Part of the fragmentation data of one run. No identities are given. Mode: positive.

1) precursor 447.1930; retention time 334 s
MZ	Abundance
111.0853	164
114.0917	999
131.1269	469
155.1214	301
166.1225	168
203.1600	220
208.0961	192
215.0909	232
220.1848	461
228.1632	487
244.2599	164
246.1162	236
255.2472	168
265.1024	373
273.1315	273
276.7128	208
287.1197	164
301.1515	216
309.2498	172
331.1280	224
337.2352	285
347.1653	223
361.1815	375
361.3194	204
375.1940	337
382.3135	192
389.1755	353
404.2675	164

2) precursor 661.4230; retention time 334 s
MZ	Abundance
86.0891	395
201.1270	384
223.0960	494
258.2296	384
288.1281	373
290.1837	318
374.1740	373
379.2933	450
408.1533	417
411.2871	395
414.9782	373
447.1471	362
449.1725	494
455.1656	373
507.7422	428
522.1873	834
527.2446	450
532.1417	373
535.2287	549
543.2238	318
546.1983	373
571.9011	384
585.4230	340
591.1370	648
597.4430	999
643.2098	637
644.3210	439
649.9686	703

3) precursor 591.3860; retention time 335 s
MZ	Abundance
108.0600	575
151.1339	666
238.0487	500
249.1573	560
256.2060	500
263.1487	847
267.1854	590
306.1316	469
310.2460	560
324.9225	575
359.0920	621
362.0950	651
364.1218	878
364.2318	621
405.2073	727
427.3276	500
473.1264	817
483.2525	847
491.8351	666
510.7227	999
519.0944	560
529.1228	817
558.3799	757
561.4351	575
562.4029	863
563.3771	577
564.3819	787
573.3350	666

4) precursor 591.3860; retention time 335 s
MZ	Abundance
168.0692	448
254.0786	437
283.0683	697
283.1705	519
283.2071	614
289.1216	625
319.2500	661
342.2573	519
419.7879	531
447.7898	637
448.1838	590
464.3272	708
473.3125	507
475.2513	649
481.3803	484
493.2465	496
501.9333	850
516.2446	460
541.3419	756
545.3682	531
553.1712	484
556.2598	684
562.3933	999
563.3832	566
564.3770	756
573.4099	815
573.4974	697
576.4263	708

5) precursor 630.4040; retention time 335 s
MZ	Abundance
114.0918	330
142.0516	582
156.1457	504
172.1466	330
175.1609	330
176.1060	495
206.1184	388
224.1756	291
242.0986	291
271.1503	631
291.1473	349
317.1560	301
327.1265	291
381.1458	330
384.1504	368
387.2251	359
437.0980	349
441.6651	301
455.7613	417
485.3417	563
489.3543	563
531.0359	310
544.1960	475
573.8725	999
586.1533	378
588.9175	572
608.8219	427
615.6234	301

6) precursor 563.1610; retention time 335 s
MZ	Abundance
503.1716	882
533.1663	999

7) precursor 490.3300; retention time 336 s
MZ	Abundance
100.0727	192
114.0913	999
196.1749	405
200.0723	234
209.1658	238
210.1500	635
213.2006	268
226.1926	297
250.1105	205
256.1340	188
282.2625	227
309.2600	453
325.2814	259
332.2771	205
367.7986	318
378.3028	255
395.3398	209
419.2358	441
419.2576	192
437.3193	188
440.3226	192
441.8029	217
445.3130	201
446.2175	213
464.3139	234
469.3177	263
473.1989	238
490.3316	728

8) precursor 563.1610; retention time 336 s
MZ	Abundance
533.1699	999

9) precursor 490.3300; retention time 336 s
MZ	Abundance
112.0734	201
114.0916	999
147.0650	205
211.1521	224
227.1748	391
263.1073	300
266.2166	414
268.2191	224
282.2702	250
285.1449	292
309.2613	195
320.1020	239
338.2267	296
347.2285	171
352.1873	186
354.8646	171
356.2458	186
359.2864	175
419.2236	232
432.7961	175
435.3344	197
447.2749	224
449.3118	186
453.3387	316
464.3180	330
469.3300	213
482.3920	289
490.3247	729

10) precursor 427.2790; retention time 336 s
MZ	Abundance
114.0938	999
115.0938	144
128.1123	144
144.1066	126
157.0867	139
159.0446	131
184.1319	108
197.0832	220
200.1296	146
201.1978	134
213.2002	134
224.1078	154
227.1737	141
228.1684	247
237.1718	108
253.1122	166
266.2155	164
270.0968	119
277.0892	116
295.1270	129
318.8239	129
345.9888	149
346.1437	172
358.2804	124
391.2803	179
392.2917	204
409.0583	159
422.3117	134

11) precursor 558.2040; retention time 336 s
MZ	Abundance
89.0642	43
91.0362	76
91.0413	272
102.0616	35
109.0523	66
109.0581	36
114.0898	62
121.0508	939
139.0579	90
139.0662	57
151.0610	999
169.0720	131
169.0802	82
177.1163	35
181.0712	429
181.0810	205
182.0790	68
199.0832	138
208.0665	35
211.0831	625
212.0900	40
241.0961	282
283.7281	32
344.7504	45
354.2280	33
415.2722	31
458.3213	58
521.3287	40

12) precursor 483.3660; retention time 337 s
MZ	Abundance
100.1124	122
106.0779	22
114.0930	36
138.1331	28
166.1140	31
166.1245	125
184.1368	65
249.1933	25
262.0442	25
265.2285	428
266.2129	857
267.2161	97
282.2586	185
283.2385	999
284.2274	410
285.2230	27
285.2355	22
300.2671	252
301.2605	24
325.1593	46
448.3452	58
448.3618	203
449.3525	26
449.3695	34
465.3874	37
466.3656	322
466.3891	51
467.3640	28

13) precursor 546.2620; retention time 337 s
MZ	Abundance
87.0441	228
87.0501	284
117.0656	327
133.0889	456
147.1096	342
194.1591	407
195.0871	265
207.0709	456
268.2159	524
279.0969	234
299.0507	271
368.3118	672
384.2835	333
390.2939	384
403.3002	278
427.1808	234
431.2068	240
445.8386	240
459.1639	259
464.8279	604
480.7406	339
506.2245	286
506.7258	308
506.7421	339
515.2521	259
516.7375	311
517.3068	999
529.2689	812

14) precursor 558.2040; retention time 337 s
MZ	Abundance
61.0314	84
91.0398	172
109.0494	80
112.1136	44
121.0506	999
139.0627	175
151.0599	888
169.0656	35
177.1161	31
181.0723	642
199.0779	61
210.1635	59
211.0780	290
211.0877	399
212.0888	82
229.0981	74
241.0917	278
246.1953	37
259.1034	44
277.1568	34
305.0708	38
336.2337	47
338.1489	38
435.3028	41
461.8640	36
477.2709	34
492.8710	37
527.8411	36

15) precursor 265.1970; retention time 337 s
MZ	Abundance
81.0454	183
83.0894	46
95.0618	26
107.0854	28
109.0825	26
119.0691	22
121.0283	161
124.0913	33
135.0813	46
136.9335	25
144.0918	62
149.0255	528
150.0240	51
150.0304	55
163.1280	115
165.1390	999
166.1430	71
166.1516	78
167.1075	24
171.1221	28
183.0838	26
183.1537	40
207.0565	33
234.1347	22
247.2187	101
247.2267	54
248.0775	32
248.2236	30

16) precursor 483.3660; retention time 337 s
MZ	Abundance
100.1138	123
114.0910	27
166.1252	90
167.1286	36
184.1329	32
265.2295	423
266.2134	924
266.2400	27
267.2163	91
282.2537	102
282.2656	35
283.2393	999
284.2240	441
284.2431	134
285.2276	62
300.2675	432
301.2701	44
448.3541	204
449.3531	44
449.3761	51
465.3840	20
466.3644	391
467.3638	54
467.3861	26

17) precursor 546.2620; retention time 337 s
MZ	Abundance
89.0591	400
114.0885	456
114.0949	999
161.0873	299
184.1347	569
196.1780	391
207.0649	726
244.0463	322
252.0659	292
276.7176	322
303.2150	337
322.2721	314
326.2921	451
344.0291	292
348.2394	307
359.7586	404
372.1815	322
377.1756	441
443.8075	277
481.0956	606
485.1341	284
489.1116	382
506.2284	539
537.3180	374
538.3789	494

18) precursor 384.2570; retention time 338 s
MZ	Abundance
89.0583	163
89.0658	96
112.1139	118
114.0918	999
128.0675	106
128.0806	110
138.1326	112
143.1210	110
148.1195	99
148.1291	99
162.1181	251
165.0992	126
171.1465	104
182.1595	150
184.1743	118
196.1667	269
196.1728	151
209.1570	136
210.1499	424
213.1995	360
220.1898	99
221.1186	106
226.1942	130
256.1634	108
271.1213	199
303.1743	128
325.2149	96
326.2822	134

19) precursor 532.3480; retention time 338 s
MZ	Abundance
89.0596	528
99.0868	156
114.0908	173
124.0804	182
131.0722	156
133.0868	935
133.0956	313
205.1570	177
224.1321	156
229.0431	186
249.1731	164
252.1281	216
261.1299	164
273.1736	260
289.0165	260
304.7502	156
305.1591	221
351.0717	658
353.7348	216
368.1902	182
418.1399	221
444.1456	190
457.1756	212
489.2520	195
491.4210	169
500.8965	476
514.3218	169
532.3508	999

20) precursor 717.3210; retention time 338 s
MZ	Abundance
88.0470	25
155.1008	60
333.7865	59
351.2170	32
355.3650	65
361.1752	32
386.0636	42
415.1579	49
463.2954	24
467.7918	31
483.8517	38
525.1713	24
532.0736	25
553.2280	32
569.3088	34
570.8843	32
587.2816	23
601.4532	36
619.2923	22
672.9053	25
682.4251	27
685.3417	29
688.4955	27
689.2605	52
692.4202	23
699.3871	26
700.3881	27
717.3228	999

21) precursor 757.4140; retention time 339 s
MZ	Abundance
189.1249	8
230.2081	6
334.1328	6
348.1601	10
481.2976	7
503.3391	6
553.2191	15
557.7833	8
586.7125	15
599.3796	6
604.3486	6
604.3749	6
607.3125	6
621.2424	8
625.7719	13
667.3563	10
670.2377	12
697.2770	32
698.5029	7
713.9156	8
714.2115	6
714.2758	7
722.3887	6
729.8130	8
734.0711	9
747.5319	9
752.8330	14
757.4219	999

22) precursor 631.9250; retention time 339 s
MZ	Abundance
98.0993	356
184.0806	415
214.1578	287
261.1466	287
273.9203	455
283.0928	594
283.1591	366
336.1150	317
340.2625	495
342.1579	386
359.2299	396
365.1274	317
409.2065	327
412.1178	287
416.7645	307
435.3379	277
468.3077	277
478.6885	485
493.1746	307
507.2246	287
508.9172	297
524.5912	307
541.1962	356
567.4255	623
586.2589	346
615.2355	346
623.8210	999
624.9568	504

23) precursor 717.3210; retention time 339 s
MZ	Abundance
223.1205	46
269.0852	47
308.2670	37
344.2160	53
349.1844	37
470.1137	55
473.6850	87
495.2998	39
518.3069	38
537.2332	38
547.2473	41
555.9240	41
569.3078	74
586.4080	88
594.7545	49
600.2310	41
603.9106	68
604.3759	41
622.2059	41
630.0544	105
632.3031	42
641.0413	42
642.2319	38
660.3994	50
668.3158	39
695.2090	57
696.9776	97
717.3269	999

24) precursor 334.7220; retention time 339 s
MZ	Abundance
100.1126	281
114.0856	151
114.0926	999
117.1422	114
128.0678	119
149.0217	145
149.0358	124
155.1272	150
162.9507	117
166.1326	160
168.1391	147
168.1491	239
182.1627	147
183.1549	119
193.1563	208
199.1879	124
213.1927	153
213.2059	226
220.1809	219
233.1529	122
234.1570	157
235.0293	127
235.1493	132
265.2268	142
276.1747	160
317.2255	190
319.1341	122
326.2870	211

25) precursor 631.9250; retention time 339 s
MZ	Abundance
89.0627	702
133.0948	546
149.0230	515
153.1282	468
180.1015	500
264.1566	718
278.1148	999
324.7556	468
326.1812	531
345.0057	484
394.6700	890
395.2318	796
404.7744	515
428.0442	718
449.1395	655
462.2446	858
484.2299	515
493.7773	609
498.2124	515
544.8870	577
545.7200	484
561.2308	858
575.9256	515
586.3036	593
601.5729	764
614.2305	952
615.4109	780
618.0834	531

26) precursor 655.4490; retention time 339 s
MZ	Abundance
196.1692	54
228.1632	368
266.2184	63
274.2079	74
283.1831	86
341.2433	182
342.2548	58
358.2674	73
393.2823	128
411.2871	74
425.2175	57
429.2993	70
454.2392	58
454.3433	52
462.2806	63
505.3817	100
507.3692	51
524.3696	181
524.3969	59
573.9866	53
597.3552	60
609.2207	52
610.4276	53
619.4439	80
637.4547	999
638.4586	342
638.4835	84
639.4700	48

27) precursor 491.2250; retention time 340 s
MZ	Abundance
100.0777	443
100.1148	368
109.1083	603
114.0919	962
149.0228	519
157.0496	358
171.0897	509
259.1008	396
265.1064	914
265.2242	386
266.2194	613
273.1053	426
277.0674	584
299.1829	405
302.1372	500
317.1625	584
332.2646	386
336.2108	490
337.1104	999
365.9986	405
393.1590	377
406.1942	490
419.2183	377
433.1111	584
433.1893	443
434.1250	363
442.7787	584
451.1229	537

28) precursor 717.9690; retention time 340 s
MZ	Abundance
239.1251	532
245.1720	628
359.1927	451
362.1950	483
485.7137	483
506.9843	532
507.4906	773
510.2255	500
547.8497	612
555.2059	757
564.8192	532
565.0134	725
592.1516	934
596.1744	532
613.8531	548
616.2950	725
618.3443	483
635.2252	822
636.2086	612
642.2443	644
659.0883	854
665.7523	467
671.8823	564
673.3107	628
676.3486	999
700.2388	483
708.8949	789
710.8868	483

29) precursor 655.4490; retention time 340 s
MZ	Abundance
210.1538	66
228.1526	130
228.1671	222
229.1646	85
266.2084	77
266.2199	59
267.2850	76
268.0613	58
288.0876	57
309.2093	77
341.2388	93
341.2516	76
342.2362	62
344.8238	53
397.3094	127
410.3031	116
411.2875	129
453.1758	96
510.3936	122
524.3567	75
524.3769	183
524.4160	64
555.7706	57
563.4028	71
573.2537	64
637.4580	999
638.4501	317
638.4774	249

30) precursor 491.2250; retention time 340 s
MZ	Abundance
100.1190	340
114.0957	738
149.0218	581
152.0764	537
184.1369	418
207.0546	320
212.1566	537
213.2067	999
227.1742	596
228.1595	470
245.0976	320
253.0315	350
265.1087	373
266.1135	395
267.0864	388
273.1294	455
273.1439	358
279.2190	388
284.7261	320
286.1186	350
341.2474	984
347.1643	365
373.2744	500
376.2122	350
393.1544	559
419.2236	567
433.1112	425
435.1823	335

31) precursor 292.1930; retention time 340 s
MZ	Abundance
91.0539	232
107.0204	96
110.0655	160
111.0544	125
114.0916	157
115.0304	113
125.1182	225
134.0952	157
136.0495	140
147.0864	113
149.0233	287
171.1177	106
177.0564	99
178.1627	96
182.1575	181
193.0255	102
211.0838	140
211.1028	167
221.0085	96
222.1967	198
232.1216	89
235.1468	205
246.2309	357
247.0823	116
247.1428	85
274.2203	999
275.1831	92
275.2224	92

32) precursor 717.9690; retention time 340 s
MZ	Abundance
131.1226	26
199.0707	12
312.2632	14
329.0712	15
366.1230	21
413.1262	13
433.4972	16
441.2342	17
457.1451	13
457.3359	46
463.9005	12
481.7816	17
483.0567	12
487.0445	13
517.1580	12
519.2253	13
552.2455	27
568.7874	29
574.3284	13
580.2505	17
608.3998	22
652.7429	16
656.4713	12
683.1802	14
697.3336	14
704.2963	29
712.2924	34
717.9797	999

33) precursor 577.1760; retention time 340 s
MZ	Abundance
547.1840	999

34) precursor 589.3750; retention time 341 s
MZ	Abundance
133.0869	341
167.0735	275
209.1414	198
218.1240	198
265.1257	446
296.2488	198
311.7356	226
381.8084	303
382.1854	248
399.1949	545
414.1905	209
481.1885	220
502.6800	314
507.1677	237
508.2291	396
517.3764	215
526.8624	226
545.1711	556
546.2758	319
547.3605	303
552.7379	281
557.7812	242
558.3112	253
560.3045	644
560.8180	801
568.3010	999
571.2991	204
575.9008	523

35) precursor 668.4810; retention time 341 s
MZ	Abundance
210.1535	278
228.1613	219
230.1503	188
241.1840	173
297.2537	181
306.1698	302
341.2369	222
354.2680	215
414.3451	170
461.8918	170
491.6868	196
536.3128	215
537.3934	400
538.4093	290
562.2602	192
600.2867	211
603.1567	162
619.4088	173
622.5101	162
623.2645	185
624.6713	185
631.4648	204
635.1558	177
646.8295	268
650.3223	162
650.4883	999
651.3740	196
651.5023	260

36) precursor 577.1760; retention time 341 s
MZ	Abundance
577.1954	999
577.2650	6
577.3228	12
577.3939	556

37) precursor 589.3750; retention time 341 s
MZ	Abundance
87.0478	216
99.0497	290
117.0503	296
133.0899	999
157.0542	240
210.1418	247
265.1819	413
287.0853	247
308.1476	216
324.1367	234
354.7787	370
362.2012	302
406.6782	228
432.2293	253
432.8190	228
460.7501	308
461.0735	247
536.3182	475
546.2747	265
546.3741	314
549.7731	259
560.3052	697
560.8068	925
568.2924	413
568.3104	388
571.3331	240
572.2664	376
578.9057	438

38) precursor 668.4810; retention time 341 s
MZ	Abundance
132.0853	174
137.0601	254
255.1911	156
344.1653	161
369.2953	170
371.1470	214
410.3555	156
414.3319	227
424.3221	178
428.3868	201
444.8371	339
477.1845	201
493.2003	170
518.3452	218
523.4420	281
568.4306	183
577.8855	170
580.2595	178
609.4474	361
618.7830	183
634.2569	156
639.2144	201
640.5208	424
650.4402	250
650.4837	999
651.4781	402
651.5090	411
659.3076	174

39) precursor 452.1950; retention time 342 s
MZ	Abundance
103.0432	427
105.0518	470
105.0597	291
111.0436	158
112.1131	272
114.0883	161
115.0962	144
135.0640	238
135.0712	382
143.1156	152
147.1155	163
210.1480	166
225.0840	211
241.1031	190
250.1399	999
251.1472	230
264.0669	155
268.7242	152
287.2211	152
307.2381	372
324.2044	230
370.1592	155
372.1602	136
380.2757	265
396.7749	152
416.2643	251
416.3005	174
435.3218	182

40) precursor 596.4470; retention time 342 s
MZ	Abundance
86.0996	103
114.0916	181
160.0762	81
196.1727	273
213.1962	101
283.2407	144
284.2284	156
342.2462	83
363.3000	75
372.3143	219
377.3326	122
395.3411	272
395.3590	113
396.3278	726
396.3499	140
397.3103	999
397.3380	95
413.3596	264
448.8574	92
466.3601	163
467.3476	86
511.4075	108
552.2827	334
555.1595	88
578.4669	181
579.4592	812
580.4432	127
587.9438	137

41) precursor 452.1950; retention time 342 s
MZ	Abundance
73.0349	103
75.0471	267
103.0382	200
103.0436	201
105.0550	999
112.1166	129
114.0945	256
135.0646	561
152.1014	97
193.0541	154
210.1562	95
227.1762	101
237.0772	273
250.1452	567
279.7122	121
300.2083	117
306.1676	194
319.1794	107
323.2313	101
323.7399	146
351.2684	198
354.1369	97
361.1844	134
380.6880	95
380.7538	101
396.0894	125
445.2701	107
447.2607	117

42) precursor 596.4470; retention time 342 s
MZ	Abundance
184.1322	92
196.1757	285
210.0817	105
265.2313	84
266.2070	90
269.1451	109
283.2124	113
283.2367	84
300.2613	182
309.2567	107
316.1737	84
395.3252	96
395.3444	134
396.3126	246
396.3331	999
397.3069	557
413.3530	395
430.3156	182
450.0157	113
514.1796	84
536.7178	107
574.3155	90
578.4724	186
579.2877	86
579.4471	266
579.4741	245
580.4470	304
589.2932	98

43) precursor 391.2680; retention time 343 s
MZ	Abundance
114.0930	999
170.1587	276
170.1692	102
184.1689	224
189.0531	120
198.1481	148
209.1649	162
209.1784	122
210.1478	173
210.1583	167
212.1731	106
219.1182	112
220.1832	150
224.1684	94
227.1775	99
230.2298	116
246.9903	108
251.1243	86
268.2159	236
276.0974	96
276.7331	154
287.1790	100
323.2558	122
331.1124	106
355.0757	100
373.2017	126
387.2376	88
391.2710	218

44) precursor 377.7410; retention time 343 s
MZ	Abundance
86.0674	484
100.1139	637
109.0676	226
111.0439	189
114.0552	241
114.0929	999
114.1014	213
121.0977	194
126.0939	212
141.1204	397
142.0603	208
161.1067	208
164.1427	254
207.0647	235
208.1569	189
210.1483	324
212.1767	247
213.1564	258
234.1250	212
240.2140	351
249.2347	203
258.1202	226
265.2372	274
266.2023	198
278.0928	203
291.1621	281
319.1491	346
360.2354	235

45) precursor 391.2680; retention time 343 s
MZ	Abundance
72.0509	111
100.0791	153
100.1128	277
112.1118	202
114.0914	999
114.0983	267
135.0867	113
148.1259	322
162.1036	137
170.1591	214
178.1234	116
184.1683	153
196.1715	235
205.0835	119
209.1643	178
210.1460	200
212.1759	137
220.1870	343
226.1921	116
241.1962	148
309.2617	174
316.2903	148
322.2647	221
323.2311	203
323.2513	116
329.1811	113
374.1834	113
379.3012	140

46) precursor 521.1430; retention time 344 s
MZ	Abundance
107.0488	418
114.0921	609
115.0582	361
120.0155	409
194.0520	628
207.0675	818
208.0757	342
226.1917	361
252.1991	361
268.2332	504
282.1751	580
285.0924	732
289.1707	349
310.1241	361
341.2399	418
347.1288	401
350.2552	447
370.0916	409
393.3021	361
419.8008	447
433.1130	495
449.2767	342
458.1042	628
463.2912	504
477.2775	466
481.1480	400
485.7774	999
490.2501	495

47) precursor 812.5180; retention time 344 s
MZ	Abundance
89.0602	118
99.0809	23
113.0842	44
133.0844	219
133.0987	42
134.0901	43
143.1050	44
144.1109	34
177.1108	125
187.1288	25
187.1415	26
207.1201	26
221.1396	74
231.1588	138
249.1403	30
275.1809	24
276.1978	45
283.1870	30
309.1982	25
319.2130	32
327.2020	23
416.0747	41
432.7550	47
734.0135	67
795.4438	24
795.4988	999
796.5117	338
812.5202	365

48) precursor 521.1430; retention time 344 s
MZ	Abundance
114.0903	517
129.0602	485
207.0653	548
259.1215	485
261.0269	485
265.1169	485
291.2872	864
335.0695	517
347.1272	538
351.2122	569
391.2827	443
401.3093	748
405.2411	443
423.2083	474
433.1170	622
463.2484	495
464.2551	999
481.1592	527
509.8593	443
518.0735	601

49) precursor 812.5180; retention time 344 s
MZ	Abundance
89.0591	79
99.0875	39
100.0875	45
113.0967	57
133.0834	428
133.0896	214
177.1118	145
177.1231	164
221.1395	56
231.1621	62
265.1670	121
275.1839	146
309.1954	57
363.2422	53
372.2460	54
425.2739	77
469.2945	58
469.3131	65
552.4006	46
557.3664	40
601.3745	47
601.4149	47
717.4057	62
795.3462	46
795.4915	999
795.5145	367
796.5028	359
812.5113	206

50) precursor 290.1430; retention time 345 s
MZ	Abundance
81.0699	223
88.0831	188
112.0808	285
114.0913	211
121.0321	165
123.0252	257
123.0975	211
133.0642	240
138.0930	291
138.1004	322
149.0260	251
149.0664	205
159.1231	217
166.0484	999
187.0136	194
191.0858	194
193.1289	177
208.1331	234
208.1613	228
209.1314	240
212.0753	445
213.2006	194
216.1717	205
218.1126	177
222.1423	251
234.1059	234
272.2198	291
272.2342	828

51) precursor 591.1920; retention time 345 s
MZ	Abundance
207.0750	999
322.0801	693
563.1919	908

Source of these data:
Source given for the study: cover crops
Preparation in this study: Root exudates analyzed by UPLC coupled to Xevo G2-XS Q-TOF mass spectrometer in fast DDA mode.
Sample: material: root exudate
Dataset: CoverCrop RootExudates LCMS/MS DDA
Tags: cover crops
MassIVE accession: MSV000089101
